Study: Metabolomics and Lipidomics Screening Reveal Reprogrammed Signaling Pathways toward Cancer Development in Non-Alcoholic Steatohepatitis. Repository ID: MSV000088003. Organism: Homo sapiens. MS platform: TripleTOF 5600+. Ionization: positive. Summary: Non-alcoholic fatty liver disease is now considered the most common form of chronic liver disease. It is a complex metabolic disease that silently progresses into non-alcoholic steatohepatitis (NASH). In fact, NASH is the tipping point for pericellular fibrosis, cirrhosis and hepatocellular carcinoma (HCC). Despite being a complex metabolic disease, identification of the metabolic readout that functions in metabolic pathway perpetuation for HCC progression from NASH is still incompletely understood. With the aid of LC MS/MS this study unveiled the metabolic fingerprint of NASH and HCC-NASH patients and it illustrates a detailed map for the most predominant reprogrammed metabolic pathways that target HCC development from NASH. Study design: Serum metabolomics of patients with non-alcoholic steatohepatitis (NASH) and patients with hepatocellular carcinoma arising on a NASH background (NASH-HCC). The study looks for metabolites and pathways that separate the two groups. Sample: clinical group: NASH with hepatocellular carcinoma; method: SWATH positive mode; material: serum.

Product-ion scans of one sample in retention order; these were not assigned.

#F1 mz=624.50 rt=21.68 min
601.3865|47 603.4143|46 610.1855|65 614.4446|49 615.4411|86 616.4418|54 617.4561|95 618.4585|49 619.4572|100 621.4044|68

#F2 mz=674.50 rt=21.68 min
184.0738|100 650.4481|19 651.4664|29 652.4531|16 657.4316|18 659.3915|22 661.5316|20 663.4479|31 664.4479|23 665.4390|18

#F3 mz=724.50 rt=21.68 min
184.0740|80 185.0774|10 664.4719|5 680.4395|14 681.4417|7 682.4515|5 701.5619|100 702.5662|61 703.5707|20 704.5741|7

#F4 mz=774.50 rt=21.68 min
184.0751|73 752.5209|43 753.5411|49 758.2214|45 758.5528|65 759.2209|45 760.5604|51 761.5790|51 770.5249|56 772.5619|100

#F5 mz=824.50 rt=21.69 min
184.0725|69 575.5062|62 739.5252|59 801.5998|66 802.5883|73 803.5830|54 811.5121|91 812.5325|85 814.5549|100 815.5646|68

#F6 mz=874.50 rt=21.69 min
575.5065|56 599.4968|100 600.5070|65 603.5330|82 739.5179|56 854.5478|55 855.5578|61 857.5163|64 859.5418|86 869.5542|73

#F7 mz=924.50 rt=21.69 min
627.5352|61 901.5162|100 902.5225|42 905.5438|50 907.5435|44 909.5427|74 910.5655|56 911.4601|41 919.4930|48 921.4718|55

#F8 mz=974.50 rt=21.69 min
527.2968|29 529.3076|35 954.6130|34 957.5948|32 958.6550|68 961.5670|44 963.4774|100 964.4830|37 968.5854|41 972.3903|42

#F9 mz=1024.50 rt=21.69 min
573.3482|61 739.5113|69 1002.6699|100 1004.4729|69 1007.6153|77 1009.6162|52 1015.6629|67 1020.7438|54 1022.6714|52 1022.7826|48

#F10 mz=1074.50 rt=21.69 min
1050.6459|34 1054.6235|17 1055.6350|14 1063.6036|13 1063.7004|17 1064.6617|17 1065.6564|21 1067.6417|100 1068.6576|43 1069.6519|25

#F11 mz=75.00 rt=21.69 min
53.0013|15 53.0381|8 59.0478|100 60.0468|12 61.0282|8 65.0387|3 68.0471|3 69.0439|11 70.0640|11 72.0780|5

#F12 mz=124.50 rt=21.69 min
58.0638|33 59.0479|100 65.0373|40 73.0634|54 77.0376|24 107.0720|29 108.0772|37 118.0844|88 121.0274|51 122.0950|44

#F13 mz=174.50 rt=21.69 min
59.0467|9 73.0632|11 102.0887|18 135.0417|10 135.1082|12 143.0762|9 149.0220|32 158.0932|13 158.1526|100 159.1563|11

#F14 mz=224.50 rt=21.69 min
67.0552|21 149.0241|100 159.0699|22 163.1470|31 177.1284|23 205.1609|79 206.1636|21 207.1741|21 219.1762|32 220.1815|38

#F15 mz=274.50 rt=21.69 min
57.0694|4 81.0690|2 95.0847|2 121.0277|4 149.0232|100 150.0257|15 205.0866|6 251.1982|2 256.3013|4 270.2791|7

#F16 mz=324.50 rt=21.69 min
107.0690|14 147.0799|20 151.0969|22 279.2318|15 289.2727|16 304.2997|21 307.2517|16 311.2550|22 312.3616|100 313.3691|22

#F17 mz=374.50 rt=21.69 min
133.0878|25 149.0214|100 181.0477|41 195.1216|31 333.3026|28 337.3071|29 355.0761|28 361.3113|42 363.3081|35 371.2491|38

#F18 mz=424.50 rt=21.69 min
385.3119|56 387.3251|78 389.3418|60 401.3422|69 403.3377|100 405.3438|92 413.3400|56 415.3478|69 417.3344|57 421.3461|99

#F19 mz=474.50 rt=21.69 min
389.3426|74 401.3428|61 403.3567|58 405.3655|55 413.3395|51 431.3517|87 449.3616|99 463.3449|100 465.3603|55 467.3734|52

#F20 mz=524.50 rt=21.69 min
281.2473|50 501.3958|72 503.3160|53 503.4082|69 505.3298|92 507.3545|100 515.3679|48 517.3851|45 519.4056|60 521.4203|55

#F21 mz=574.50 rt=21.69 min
279.2317|56 550.6280|52 551.3715|100 552.3855|65 553.3877|50 557.3625|56 559.3842|58 559.4705|65 561.4125|37 561.4758|46

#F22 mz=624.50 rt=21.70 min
355.0700|47 603.4189|56 605.4367|62 610.1845|68 611.3748|55 613.4272|55 615.4448|100 617.4604|83 619.4797|82 621.4083|62

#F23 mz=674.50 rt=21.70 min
184.0741|100 650.4471|22 651.4523|34 655.4120|18 659.4003|20 661.4069|17 661.5208|23 663.4404|38 664.4499|21 665.4303|22

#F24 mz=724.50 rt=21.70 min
184.0742|75 185.0788|8 664.4669|5 680.4424|13 681.4515|6 701.5635|100 702.5688|60 703.5717|20 704.5643|7 719.5682|7

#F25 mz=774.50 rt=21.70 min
184.0719|90 753.5225|58 758.2258|74 758.5497|83 759.5712|60 761.5882|62 762.5666|58 766.4878|72 770.5180|87 772.5709|100

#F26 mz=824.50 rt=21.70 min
184.0722|56 739.5087|45 802.5807|50 804.5834|66 810.5406|73 811.5108|74 813.4691|70 814.5541|100 815.5580|54 816.5630|54

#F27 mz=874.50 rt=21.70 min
575.5018|58 599.4975|100 603.5342|67 853.5545|51 854.5256|40 855.5515|66 859.5447|42 861.5375|42 866.5828|41 869.5511|37

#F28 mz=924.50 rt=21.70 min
463.3468|27 479.3126|28 625.5165|30 627.5377|100 628.5389|58 901.5149|38 902.5422|25 903.5432|33 909.5422|38 910.5687|31

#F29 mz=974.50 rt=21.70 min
527.3151|41 956.6298|44 957.6841|43 958.6552|66 959.1312|43 959.6521|39 963.4702|100 964.4683|54 965.4467|47 971.6005|40

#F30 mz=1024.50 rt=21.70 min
739.5264|78 1002.6636|69 1005.5008|74 1007.6127|100 1011.5511|77 1011.6823|79 1015.4644|74 1017.6240|91 1021.4142|84 1022.7640|87

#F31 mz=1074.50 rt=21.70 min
535.3971|20 1055.6332|23 1059.5918|20 1063.6726|23 1064.6127|23 1066.6383|27 1067.6425|100 1068.6523|72 1069.6970|26 1072.7972|22

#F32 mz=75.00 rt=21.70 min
52.0291|12 53.0027|17 53.0396|8 58.0289|9 59.0497|100 60.0466|12 61.0298|17 69.0458|24 70.0668|9 72.0812|24

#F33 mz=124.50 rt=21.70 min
55.0533|25 59.0477|100 65.0373|45 73.0638|54 77.0368|28 107.0672|25 108.0783|25 118.0861|91 121.0276|31 122.0958|39

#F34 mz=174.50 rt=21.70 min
57.0698|10 73.0653|14 102.0914|14 135.1068|15 149.0223|30 152.1440|14 158.0998|15 158.1532|100 159.1559|10 170.0954|10

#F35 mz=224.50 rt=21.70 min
93.0681|18 95.0842|17 119.0846|17 145.0993|19 149.0219|80 159.0647|16 205.1584|100 206.1612|25 219.1750|26 220.1821|25

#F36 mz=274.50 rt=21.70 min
57.0690|4 81.0688|3 95.0850|3 121.0275|5 149.0228|100 150.0266|15 201.0464|3 205.0869|7 256.3019|5 270.2776|6

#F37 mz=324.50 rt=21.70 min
151.0987|27 249.1858|18 279.2334|17 281.2430|16 289.2768|17 304.3033|25 311.2594|23 312.3645|100 313.2804|14 313.3705|23

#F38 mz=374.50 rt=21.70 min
149.0218|100 181.0505|40 195.1220|34 266.9987|31 333.2994|32 338.3406|31 354.3326|37 355.0691|53 361.3134|41 363.3047|30

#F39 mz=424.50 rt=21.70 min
385.3137|49 387.3246|89 389.3400|59 401.3401|66 403.3321|100 405.3374|93 415.3182|92 417.3347|46 419.3275|48 421.3504|89

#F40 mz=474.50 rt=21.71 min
389.3426|56 403.3566|49 429.3372|42 431.3517|65 449.3612|84 461.3298|52 463.3435|100 464.3458|42 465.3639|47 467.3716|65

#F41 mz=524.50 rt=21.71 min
281.2442|65 501.3909|73 503.3124|57 503.4048|72 505.3271|100 507.3525|93 513.3527|51 515.3698|54 519.3993|61 521.4163|58

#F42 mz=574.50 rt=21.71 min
279.2298|45 550.6288|47 551.3706|100 552.3829|57 553.3848|49 555.3781|34 557.3625|52 559.3832|52 559.4699|58 561.4088|57

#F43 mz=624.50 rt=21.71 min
355.0693|51 605.4325|63 610.1866|69 615.4430|84 616.4406|55 617.4592|100 618.4620|48 619.4767|92 620.4614|56 621.4090|57

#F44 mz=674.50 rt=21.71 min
184.0738|100 651.4612|26 653.4168|15 655.4189|19 657.3925|24 661.4078|14 661.5220|21 663.4397|30 664.4561|14 665.4375|17

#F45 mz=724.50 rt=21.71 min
184.0741|81 185.0773|8 664.4706|6 680.4479|15 681.4444|8 701.5615|100 702.5649|55 703.5647|20 704.5726|7 719.5588|6

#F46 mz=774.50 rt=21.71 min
184.0723|80 753.4948|67 758.5616|54 759.5504|75 762.5453|52 766.4785|68 767.4749|79 770.5247|81 771.5350|57 772.5607|100

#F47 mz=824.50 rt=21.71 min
184.0725|49 802.5907|61 803.5707|70 804.5933|74 809.5390|45 811.4932|47 812.5974|52 814.5459|87 815.5381|100 816.5618|44

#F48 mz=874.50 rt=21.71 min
575.5034|46 599.5032|100 600.5029|70 603.5349|71 627.5350|40 855.5845|53 857.5308|54 862.5617|41 869.5535|61 874.4911|57

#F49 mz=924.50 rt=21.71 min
627.5362|100 628.5324|36 901.5173|72 903.5500|42 904.5995|37 909.5484|44 911.4673|35 911.6049|38 914.6147|38 922.6403|35

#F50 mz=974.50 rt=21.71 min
541.2614|43 957.6159|44 958.6375|40 959.6445|63 960.5264|38 961.4695|42 963.4770|100 964.4756|64 965.4697|38 967.6628|36

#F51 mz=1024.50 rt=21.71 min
543.2920|51 573.3505|42 739.5189|67 1004.6530|49 1010.6367|77 1017.6039|63 1017.7184|61 1019.5956|51 1019.6972|60 1022.7505|100

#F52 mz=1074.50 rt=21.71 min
739.5153|22 1051.5846|21 1059.5006|22 1060.5817|24 1062.6663|20 1063.6045|22 1067.6396|100 1068.6459|87 1069.6494|43 1070.6655|19

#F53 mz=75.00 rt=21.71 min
53.0014|14 53.0378|7 57.0314|4 58.0273|5 59.0485|100 60.0441|4 60.0789|5 61.0311|13 67.0480|5 69.0443|17

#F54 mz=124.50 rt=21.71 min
58.0658|35 59.0500|95 65.0393|31 73.0654|61 93.0564|37 106.0680|22 108.0800|28 118.0868|100 121.0306|36 122.0963|45

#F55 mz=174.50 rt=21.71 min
57.0697|11 73.0655|13 102.0925|16 105.0702|10 135.1056|15 149.0238|32 158.1557|100 159.1592|12 164.1426|8 170.0969|10

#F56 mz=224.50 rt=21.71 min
81.0687|24 119.0858|18 149.0233|79 159.0672|22 163.1477|20 205.1592|100 207.1732|24 217.1085|18 219.1747|19 220.1812|32

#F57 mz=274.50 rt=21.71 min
57.0697|3 95.0851|3 121.0273|3 149.0225|100 150.0256|15 201.0438|2 205.0860|7 256.2967|6 270.2777|6 271.2804|3

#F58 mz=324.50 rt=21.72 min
57.0698|14 147.0800|16 151.0981|20 279.2358|23 291.2349|20 304.2996|23 311.2583|18 312.3633|100 313.2740|39 313.3676|21

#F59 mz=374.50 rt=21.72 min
133.0903|30 149.0224|100 195.1231|28 267.0006|28 333.3056|31 337.3045|26 354.3379|37 355.0675|27 361.3134|24 364.3135|27

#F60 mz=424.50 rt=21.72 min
385.3097|58 387.3235|84 389.3416|60 401.3327|75 403.3436|100 405.3342|96 411.3261|58 413.3369|64 415.3421|49 421.3394|89

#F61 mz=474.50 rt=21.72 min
389.3384|52 395.3492|46 403.3517|47 419.3449|47 431.3501|72 447.3442|58 449.3606|85 463.3384|100 465.3522|63 467.3710|64

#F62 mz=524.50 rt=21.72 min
281.2462|78 339.2516|50 501.3919|64 503.3134|91 503.4084|62 505.3277|100 507.3581|83 509.3802|49 519.4022|65 521.4177|66

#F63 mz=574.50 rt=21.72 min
279.2312|37 550.6265|44 551.3704|100 552.3809|52 553.3820|43 557.3580|36 559.3832|29 559.4693|52 561.4053|43 563.4171|26

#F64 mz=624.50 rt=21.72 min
603.5201|54 610.1862|69 613.4263|45 615.4418|92 616.4519|51 617.4610|82 618.4622|50 619.4738|100 620.4405|57 621.4236|57

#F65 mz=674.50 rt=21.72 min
184.0733|100 650.4443|18 651.4554|39 657.3917|22 659.4043|24 661.4201|18 661.5259|18 663.4454|43 664.4543|23 665.4337|21

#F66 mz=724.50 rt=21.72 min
184.0718|78 185.0745|9 664.4680|5 680.4365|13 681.4443|5 701.5566|100 702.5606|58 703.5622|22 704.5725|5 719.5661|4

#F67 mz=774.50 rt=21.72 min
184.0736|93 757.5336|59 759.2214|72 760.5801|71 762.5763|48 765.4789|64 767.4950|53 768.5377|52 771.5042|59 772.5729|100

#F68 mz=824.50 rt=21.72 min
184.0736|51 802.5823|72 804.5925|63 805.5979|54 811.4977|43 812.5618|52 814.5534|100 816.5533|43 817.5844|57 822.5552|48

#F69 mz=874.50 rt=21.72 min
599.5044|100 604.5365|46 851.5326|44 855.5311|66 857.5204|59 859.5289|73 861.5400|49 863.5602|63 869.5568|63 874.4951|89

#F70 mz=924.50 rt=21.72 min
627.5374|90 901.5245|100 902.5222|60 903.5160|52 909.5427|80 910.5804|68 911.4485|42 914.6262|41 915.6102|41 921.4905|45

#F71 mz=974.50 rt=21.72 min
529.3181|37 954.6290|72 955.6337|39 957.6454|69 958.6570|83 963.4843|100 964.4748|64 965.6363|48 967.6191|53 970.1306|38

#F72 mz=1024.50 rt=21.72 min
563.3085|71 567.2776|70 739.5161|70 1002.6011|76 1006.6698|100 1011.6527|88 1013.6993|69 1015.5663|89 1017.6332|72 1021.5579|87

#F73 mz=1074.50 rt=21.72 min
739.5130|19 1052.4564|17 1063.6934|18 1065.5686|18 1066.7189|22 1067.6392|100 1068.6492|67 1069.5591|21 1069.6594|24 1070.6746|30

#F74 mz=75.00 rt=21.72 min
51.0216|5 52.0285|4 53.0015|18 53.0376|5 55.0530|4 59.0487|100 60.0485|10 61.0296|8 69.0441|15 70.0637|11

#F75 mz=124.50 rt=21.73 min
59.0481|100 65.0374|40 72.0801|25 73.0636|39 77.0374|23 93.0570|26 107.0702|23 108.0805|24 118.0850|64 122.0952|24

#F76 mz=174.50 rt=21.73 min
57.0704|12 73.0647|13 102.0908|15 135.1056|16 149.0245|42 149.1207|10 158.0966|13 158.1537|100 159.1561|13 172.1011|11

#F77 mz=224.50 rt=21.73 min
93.0697|22 119.0849|19 149.0230|88 159.0659|22 163.1495|18 177.0544|18 205.1583|100 207.1678|24 219.1726|23 220.1834|37

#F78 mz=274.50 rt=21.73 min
57.0692|4 81.0683|4 95.0849|4 121.0275|4 149.0218|100 150.0264|16 205.0852|7 256.2983|5 263.2350|7 270.2757|8

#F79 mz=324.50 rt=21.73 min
95.0852|17 151.0970|19 239.2346|30 279.2281|21 304.2954|29 311.2569|20 312.3629|100 313.2713|95 313.3655|27 314.2790|28

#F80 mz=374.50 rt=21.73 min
149.0219|100 181.0483|30 195.1230|29 333.2987|30 337.3075|30 353.2623|56 354.3346|41 355.0716|44 361.3059|37 363.3138|37

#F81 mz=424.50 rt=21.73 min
185.1162|100 387.3260|74 389.3402|48 401.3378|66 403.3412|86 405.3461|85 411.3207|50 413.3390|51 415.3354|51 421.3428|86

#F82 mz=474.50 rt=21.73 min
395.3491|47 403.3533|43 413.3390|43 419.3479|47 429.3348|45 431.3511|70 449.3605|71 463.3374|100 465.3583|67 467.3701|62

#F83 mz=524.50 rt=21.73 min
281.2484|84 501.3941|64 503.3153|77 503.4091|55 505.3292|100 507.3548|87 509.3795|62 513.3549|49 519.4012|60 521.4189|55

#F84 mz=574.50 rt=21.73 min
279.2325|35 550.6299|37 551.3712|100 552.3819|54 553.3845|39 557.3649|41 559.3836|34 559.4697|43 561.4167|31 563.2678|29

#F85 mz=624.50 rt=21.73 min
603.4103|65 605.4276|71 607.4444|53 610.1857|72 613.4315|52 615.4469|100 616.4434|55 617.4577|96 619.4747|95 621.4208|74

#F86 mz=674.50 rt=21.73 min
184.0720|100 650.4409|15 651.4548|35 653.4202|21 657.3961|31 659.3969|23 661.5201|19 663.4338|38 664.4384|18 665.4320|19

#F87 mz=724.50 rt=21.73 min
184.0719|83 185.0755|15 664.4656|6 680.4420|14 701.5569|100 702.5610|59 703.5621|21 704.5630|7 707.5103|6 719.5692|6

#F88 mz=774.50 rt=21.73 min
184.0743|100 753.5062|69 754.5054|79 757.5279|82 758.2259|83 758.5551|70 760.5601|80 761.5959|76 762.5551|66 772.5516|69

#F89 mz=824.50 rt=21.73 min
184.0732|69 575.5031|59 801.5745|100 802.5876|69 804.6019|78 805.5891|66 811.5098|87 812.5637|65 817.5377|76 822.5565|76

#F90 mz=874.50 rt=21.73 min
575.5027|68 599.5070|100 600.5103|46 603.5403|63 627.5326|42 855.5432|46 856.5408|46 857.5367|49 861.5519|66 874.4922|58

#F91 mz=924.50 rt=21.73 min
627.5322|100 628.5305|38 901.5188|72 902.5358|61 903.5396|41 909.5585|61 910.5665|44 911.4572|31 911.5781|38 914.6351|34

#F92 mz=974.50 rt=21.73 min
955.5407|37 957.6041|37 958.6590|43 959.6932|35 960.6290|68 963.4737|100 964.4842|40 965.4714|49 966.4620|35 971.5104|29

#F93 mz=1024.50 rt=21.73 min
573.3503|70 739.5217|100 1000.6348|77 1007.6060|73 1008.6783|64 1009.6152|88 1015.6289|75 1016.5627|75 1021.5735|62 1022.7615|91

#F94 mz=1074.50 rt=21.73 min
609.3174|20 739.5369|16 1057.7028|17 1064.6520|18 1065.5636|22 1067.6412|100 1068.6405|97 1069.6477|41 1070.6869|22 1071.6455|25

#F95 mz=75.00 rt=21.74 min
52.0297|6 53.0030|13 53.0385|6 59.0499|100 60.0468|13 61.0283|8 65.0415|6 69.0449|13 70.0658|7 73.0641|6

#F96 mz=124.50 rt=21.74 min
59.0494|100 65.0391|42 72.0813|37 73.0651|42 77.0391|29 91.0539|28 108.0819|28 118.0865|59 121.0308|37 122.0971|31

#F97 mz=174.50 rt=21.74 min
55.0540|11 73.0636|13 93.0649|11 102.0903|12 135.1068|16 149.0238|37 152.1432|11 158.0967|12 158.1534|100 159.1576|12

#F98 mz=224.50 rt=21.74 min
93.0689|19 133.1006|19 145.1015|17 149.0221|79 177.1293|22 205.1596|100 206.1629|21 207.1715|25 219.1750|21 220.1800|32

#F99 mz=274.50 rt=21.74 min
57.0685|4 81.0687|4 95.0845|4 121.0267|4 149.0219|100 150.0258|13 205.0831|6 256.2979|4 263.2336|5 270.2789|6

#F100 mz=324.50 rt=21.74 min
57.0702|8 95.0859|10 239.2372|26 279.2364|9 281.2531|10 304.3040|11 311.2581|11 312.3646|39 313.2760|100 314.2803|34

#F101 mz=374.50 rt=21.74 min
133.0901|25 149.0238|90 195.1208|27 338.3380|25 353.2653|100 354.3363|38 355.0691|32 363.3113|31 365.2991|26 369.2365|36

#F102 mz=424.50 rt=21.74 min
385.3119|59 387.3276|87 389.3380|42 401.3409|71 403.3512|78 405.3381|63 411.3182|37 413.3391|48 415.3184|85 421.3399|100

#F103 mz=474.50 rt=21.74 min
281.2492|43 395.3504|50 413.3417|40 419.3526|40 429.3389|41 431.3546|58 449.3636|66 463.3411|100 465.3604|45 467.3745|42

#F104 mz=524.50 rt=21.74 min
281.2464|100 339.2498|51 501.3916|57 503.3123|84 503.4056|50 505.3280|90 507.3541|75 509.3795|79 513.3528|53 519.3988|52

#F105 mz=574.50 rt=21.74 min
279.2306|38 550.6270|32 551.3702|100 552.3763|55 553.3805|45 557.3637|37 559.4692|52 560.4730|30 561.4825|28 563.2708|33

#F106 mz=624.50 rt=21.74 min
355.0705|49 603.4062|47 605.4248|53 609.4462|47 610.1837|54 613.4267|49 615.4457|100 617.4549|92 619.4658|75 621.4052|58

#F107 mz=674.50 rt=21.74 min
184.0718|100 651.4564|52 652.4568|27 653.4277|19 659.3959|22 661.5162|23 663.4512|42 664.4378|25 665.4260|20 669.3964|18

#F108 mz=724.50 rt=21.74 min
184.0727|85 185.0768|10 680.4448|17 681.4476|9 701.5582|100 702.5601|62 703.5679|24 704.5652|8 707.5041|10 719.5580|8

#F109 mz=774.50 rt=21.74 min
184.0739|100 753.5121|54 756.5245|57 757.5348|92 758.5549|79 759.5562|60 760.5777|94 761.5894|92 770.5270|68 772.5746|68

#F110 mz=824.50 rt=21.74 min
184.0739|46 804.5975|100 805.5735|64 810.5316|54 811.5117|44 813.5314|43 814.5416|79 815.5462|49 816.5553|51 817.5348|65

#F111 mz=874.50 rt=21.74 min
575.4970|59 599.5046|100 600.4923|46 603.5335|76 627.5321|47 857.5203|45 861.5438|51 863.5646|43 867.5644|39 870.5983|38

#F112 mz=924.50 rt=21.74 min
627.5356|42 901.5198|100 902.5243|53 907.5288|46 909.5419|57 910.5544|53 911.4374|60 912.4913|41 919.4721|29 924.5049|43

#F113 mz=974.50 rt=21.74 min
739.5205|34 954.6121|69 955.6225|58 957.5922|35 958.6688|30 962.4473|36 963.4716|100 964.4690|34 965.4722|41 969.5524|30

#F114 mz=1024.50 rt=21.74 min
551.3652|67 563.2546|93 739.5162|93 1002.6852|78 1007.5699|83 1007.6654|78 1013.6047|92 1017.6706|72 1019.6765|90 1022.7619|100

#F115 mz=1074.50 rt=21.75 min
573.3442|15 1011.5836|21 1063.6190|19 1064.6205|15 1064.6965|16 1065.5853|14 1066.6936|16 1067.6487|94 1068.6464|100 1069.6317|36

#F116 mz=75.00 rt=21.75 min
53.0015|11 53.0379|7 55.0524|5 58.0647|5 58.8708|5 59.0490|100 60.0449|18 61.0297|15 69.0422|14 70.0644|8

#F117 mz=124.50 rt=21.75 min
55.0549|21 58.0658|25 59.0500|100 65.0389|46 72.0806|23 73.0654|40 93.0582|23 118.0876|54 121.0289|24 122.0979|30

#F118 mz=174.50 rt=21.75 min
55.0533|11 57.0693|11 73.0635|11 149.0220|36 158.0957|16 158.1525|100 159.1576|13 163.0390|11 163.1283|11 170.0948|12
